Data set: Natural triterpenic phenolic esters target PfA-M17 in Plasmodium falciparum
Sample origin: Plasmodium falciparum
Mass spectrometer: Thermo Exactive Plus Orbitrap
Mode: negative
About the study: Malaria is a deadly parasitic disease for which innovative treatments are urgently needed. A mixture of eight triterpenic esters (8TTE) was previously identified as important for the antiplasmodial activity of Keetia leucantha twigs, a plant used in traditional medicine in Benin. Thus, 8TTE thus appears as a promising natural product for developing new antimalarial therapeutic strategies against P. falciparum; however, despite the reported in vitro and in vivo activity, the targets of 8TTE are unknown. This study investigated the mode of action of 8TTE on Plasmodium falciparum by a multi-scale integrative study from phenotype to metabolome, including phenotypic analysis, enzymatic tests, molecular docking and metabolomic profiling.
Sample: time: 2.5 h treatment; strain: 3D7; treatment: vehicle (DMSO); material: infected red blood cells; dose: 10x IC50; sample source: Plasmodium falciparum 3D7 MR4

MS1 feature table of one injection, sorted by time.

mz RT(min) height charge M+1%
194.946 8.30 5.3e5 - -
103.040 8.31 2.1e6 - -
94.925 8.31 7.6e5 - -
321.231 8.31 6.4e5 - -
116.972 8.35 1.4e6 - -
216.092 8.36 2.3e6 1 9
92.928 8.36 1.2e6 - -
229.011 8.36 1.1e6 1 5
154.928 8.37 1.0e6 - -
265.168 8.37 5.7e5 - -
96.969 8.38 5.3e6 - -
267.065 8.38 1.1e6 - -
94.925 8.38 8.3e5 - -
249.054 8.39 3.0e6 - -
203.082 8.40 7.2e5 - -
171.027 8.42 5.4e5 - -
216.092 8.45 2.2e6 - -
284.155 8.45 8.2e5 - -
94.925 8.45 8.1e5 - -
286.152 8.45 5.4e5 - -
239.059 8.46 1.4e6 1 11
116.972 8.46 1.3e6 - -
92.928 8.46 1.3e6 - -
203.082 8.47 5.1e6 1 12
168.990 8.50 1.6e6 - -
116.972 8.52 1.4e6 - -
283.070 8.57 1.4e6 1 8
223.019 8.57 1.1e6 - -
252.173 8.57 5.2e5 - -
168.990 8.58 4.0e6 1 3
195.042 8.58 1.8e6 1 8
218.089 8.58 1.3e6 - -
217.002 8.58 1.2e6 - -
116.928 8.58 5.9e5 - -
185.043 8.58 5.8e5 - -
118.969 8.58 5.6e5 - -
116.893 8.59 1.2e6 - -
114.895 8.59 1.2e6 - -
307.074 8.63 8.8e5 - -
253.059 8.65 6.7e5 - -
219.087 8.65 1.0e6 - -
96.969 8.66 4.7e6 - -
217.082 8.66 1.9e6 1 11
342.052 8.66 5.9e5 1 11
306.067 8.67 1.8e6 1 10
613.159 8.68 5.4e6 1 22
103.040 8.68 3.6e6 - -
100.040 8.69 9.9e5 - -
103.040 8.74 4.1e6 - -
306.085 8.74 1.0e6 - -
103.040 8.77 4.6e6 - -
404.052 8.77 1.1e6 - -
328.058 8.78 4.0e6 1 11
119.035 8.78 9.3e5 - -
364.034 8.78 6.3e5 1 11
89.024 8.79 3.6e6 - -
160.061 8.83 1.9e6 1 6
103.040 8.84 5.0e6 - -
134.894 8.84 5.4e5 - -
211.074 8.85 2.4e6 1 11
195.042 8.85 1.8e6 - -
216.092 8.85 9.5e5 1 11
273.037 8.85 9.1e5 1 9
130.944 8.85 5.6e5 - -
128.035 8.85 5.3e5 - -
284.155 8.85 5.2e5 - -
146.983 8.85 5.1e5 - -
194.095 8.91 2.3e6 1 9
116.972 8.92 1.9e6 1 2
154.928 8.92 1.3e6 - -
160.998 8.92 1.1e6 - -
92.928 8.92 8.2e5 - -
94.925 8.92 5.7e5 - -
171.027 8.93 1.1e6 1 7
116.972 8.97 1.8e6 - -
223.019 9.04 2.8e6 - -
185.043 9.04 2.3e6 - -
178.972 9.04 1.8e6 - -
127.001 9.04 1.5e6 - -
116.928 9.04 9.3e5 - -
267.065 9.04 5.7e5 - -
116.972 9.05 1.7e6 - -
181.009 9.05 5.8e5 - -
158.118 9.11 2.0e6 1 8
169.048 9.11 1.1e6 1 6
159.066 9.11 7.8e5 - -
99.006 9.11 5.9e5 - -
155.032 9.11 5.2e5 - -
143.991 9.13 1.6e6 - -
130.051 9.13 1.6e6 - -
97.965 9.14 9.7e5 - -
308.124 9.16 1.3e6 1 14
119.947 9.16 9.8e5 - -
97.965 9.18 1.4e6 - -
99.962 9.18 5.1e5 - -
143.991 9.19 3.1e6 - -
103.040 9.19 2.4e6 - -
130.051 9.20 2.7e6 1 5
143.991 9.22 2.9e6 - -
119.035 9.22 7.4e5 - -
159.965 9.22 6.6e5 - -
161.913 9.22 5.8e5 - -
130.051 9.24 2.1e6 - -
155.009 9.26 8.6e5 - -
188.017 9.28 1.3e6 1 5
181.947 9.28 5.5e5 - -
171.986 9.29 5.8e5 - -
87.008 9.30 1.3e6 - -
146.966 9.33 1.4e6 - -
115.040 9.34 6.1e5 - -
111.020 9.34 1.0e6 1 4
219.087 9.38 1.9e6 - -
127.001 9.39 1.4e6 - -
116.972 9.39 1.1e6 - -
211.074 9.39 1.0e6 1 8
195.042 9.39 8.8e5 1 8
171.027 9.39 8.6e5 - -
160.998 9.39 6.9e5 - -
194.095 9.40 1.7e6 1 9
154.928 9.40 6.6e5 - -
96.969 9.42 4.7e6 - -
313.080 9.43 1.5e6 1 10
169.011 9.44 1.7e6 - -
169.048 9.44 1.5e6 - -
100.040 9.44 1.2e6 - -
174.956 9.44 8.8e5 - -
196.092 9.44 5.6e5 - -
96.969 9.48 5.2e6 - -
158.118 9.48 3.6e6 1 8
185.043 9.48 3.3e6 1 7
201.025 9.48 1.5e6 - -
156.990 9.48 1.4e6 - -
100.040 9.48 1.3e6 1 5
116.928 9.48 1.1e6 - -
119.035 9.48 9.2e5 - -
181.009 9.48 8.9e5 1 6
218.139 9.49 5.2e6 1 11
217.002 9.49 3.6e6 - -
223.019 9.49 3.5e6 - -
178.972 9.49 2.0e6 - -
155.001 9.49 1.0e6 - -
99.006 9.49 9.1e5 - -
155.032 9.49 7.4e5 - -
169.011 9.50 2.2e6 - -
121.031 9.50 7.6e5 - -
110.975 9.50 5.3e5 - -
300.135 9.53 9.4e5 1 18
217.003 9.54 4.1e6 - -
299.005 9.54 7.6e5 1 9
305.022 9.54 5.4e5 1 9
267.065 9.57 9.1e5 1 8
214.181 9.58 4.3e6 - -
200.165 9.59 3.9e6 - -
201.025 9.59 1.5e6 - -
226.144 9.62 9.9e5 - -
214.181 9.65 4.7e6 - -
169.012 9.65 3.8e6 1 6
200.165 9.65 3.6e6 - -
213.038 9.65 9.1e5 1 8
206.967 9.65 5.6e5 - -
197.006 9.66 1.6e6 1 7
213.017 9.70 7.9e5 - -
213.017 9.73 9.0e5 1 6
141.017 9.77 5.1e6 - -
540.052 9.78 2.1e6 1 15
993.654 9.78 2.0e6 2 69
601.077 9.78 6.3e5 1 13
215.184 9.83 8.0e5 - -
218.139 9.88 3.5e6 - -
200.165 9.92 3.8e6 - -
306.076 9.97 5.9e5 1 11
217.002 9.98 4.0e6 - -
178.972 9.99 1.2e6 - -
214.176 10.00 5.0e5 - -
320.092 10.04 2.3e6 1 12
245.114 10.04 8.7e5 1 11
223.019 10.05 2.8e6 1 7
181.009 10.05 6.2e5 - -
200.165 10.06 4.9e6 1 12
185.043 10.06 2.6e6 - -
282.168 10.06 7.4e5 1 13
156.990 10.06 7.3e5 - -
276.217 10.06 5.9e5 1 17
127.001 10.06 5.7e5 - -
155.001 10.06 5.5e5 - -
173.002 10.10 1.1e6 1 6
214.175 10.11 5.1e5 - -
405.031 10.14 2.0e6 1 12
647.063 10.14 1.0e6 1 19
421.005 10.14 9.5e5 1 10
345.010 10.14 6.4e5 - -
270.170 10.16 9.2e5 - -
217.002 10.18 3.6e6 - -
243.027 10.18 1.1e6 1 7
451.351 10.18 5.1e5 - -
373.306 10.20 7.7e5 1 22
312.158 10.20 6.4e5 1 17
378.187 10.20 5.4e5 - -
310.169 10.21 1.0e6 1 11
429.369 10.21 7.6e5 - -
